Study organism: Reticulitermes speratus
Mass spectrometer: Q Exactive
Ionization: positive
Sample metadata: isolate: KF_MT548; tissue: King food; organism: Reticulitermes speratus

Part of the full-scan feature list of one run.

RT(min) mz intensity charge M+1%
22.87 618.4134 3.9e4 - -
22.87 639.3430 2.4e4 - -
22.89 225.1023 3.4e4 - -
22.89 423.7766 2.9e4 - -
22.89 272.8513 2.4e4 - -
22.89 326.8867 2.3e4 - -
22.91 763.2187 2.6e4 - -
22.91 309.8572 2.1e4 - -
22.95 571.9308 6.1e4 2 35
22.95 310.3101 3.1e4 - -
22.95 907.2606 2.8e4 - -
22.98 549.4165 8.9e4 2 55
22.98 339.9036 3.6e4 - -
22.98 347.9459 3.0e4 - -
22.98 301.1266 2.8e4 - -
22.98 596.4527 2.5e4 - -
23.01 304.2977 5.5e4 - -
23.01 353.8342 2.7e4 - -
23.04 330.9152 7.9e4 - -
23.04 392.9939 6.3e4 - -
23.04 359.9933 4.2e4 - -
23.04 226.0119 4.0e4 - -
23.04 368.4249 3.0e4 - -
23.04 361.9935 2.9e4 - -
23.07 354.8159 2.1e4 - -
23.14 610.4684 5.6e4 1 49
23.14 630.4132 2.8e4 - -
23.14 631.3969 2.7e4 - -
23.14 357.2359 2.1e4 - -
23.16 527.4032 7.7e4 2 60
23.16 459.2845 2.8e4 - -
23.16 397.8142 2.7e4 - -
23.16 255.1955 2.1e4 - -
23.21 538.1443 5.8e4 1 40
23.21 406.8296 2.5e4 - -
23.21 363.1724 2.1e4 - -
23.24 374.2814 6.3e4 - -
23.24 304.2247 4.9e4 - -
23.24 287.2083 3.6e4 - -
23.24 319.2990 3.5e4 - -
